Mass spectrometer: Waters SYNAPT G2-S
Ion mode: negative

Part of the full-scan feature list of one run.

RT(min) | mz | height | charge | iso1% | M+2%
18.81 | 224.048 | 2.9e2 | - | - | -
18.81 | 178.793 | 2.8e2 | - | - | -
18.81 | 364.745 | 2.8e2 | - | - | -
18.81 | 232.847 | 2.4e2 | - | - | -
18.81 | 640.218 | 2.4e2 | - | - | -
18.81 | 174.797 | 2.2e2 | - | - | -
18.81 | 879.343 | 2.0e2 | - | - | -
18.81 | 137.977 | 1.9e2 | - | - | -
18.89 | 150.985 | 3.9e2 | - | - | -
18.89 | 807.331 | 2.9e2 | - | - | -
18.89 | 322.095 | 2.8e2 | - | - | -
18.89 | 299.040 | 2.2e2 | - | - | -
18.89 | 320.887 | 2.1e2 | - | - | -
18.89 | 599.160 | 2.1e2 | - | - | -
18.89 | 299.079 | 2.0e2 | - | - | -
18.89 | 160.945 | 2.0e2 | - | - | -
18.94 | 186.046 | 4.1e2 | - | - | -
18.94 | 695.293 | 3.7e2 | - | - | -
18.94 | 133.998 | 3.5e2 | - | - | -
18.94 | 171.040 | 2.7e2 | - | - | -
18.94 | 476.986 | 2.6e2 | - | - | -
18.94 | 754.383 | 2.6e2 | - | - | -
18.94 | 293.036 | 2.4e2 | - | - | -
18.94 | 429.130 | 2.4e2 | - | - | -
18.94 | 269.078 | 2.1e2 | - | - | -
18.94 | 117.877 | 1.9e2 | - | - | -
18.94 | 641.396 | 1.8e2 | - | - | -
18.99 | 295.070 | 3.9e2 | - | - | -
18.99 | 298.047 | 3.4e2 | - | - | -
18.99 | 681.284 | 3.3e2 | - | - | -
18.99 | 365.103 | 2.2e2 | - | - | -
18.99 | 326.814 | 1.8e2 | - | - | -
19.04 | 144.845 | 4.0e2 | - | - | -
19.04 | 329.813 | 2.6e2 | - | - | -
19.09 | 180.794 | 2.8e2 | - | - | -
19.09 | 287.081 | 2.8e2 | - | - | -
19.09 | 157.843 | 2.6e2 | - | - | -
19.09 | 237.986 | 2.6e2 | - | - | -
19.09 | 463.141 | 2.3e2 | - | - | -
19.09 | 568.629 | 2.3e2 | - | - | -
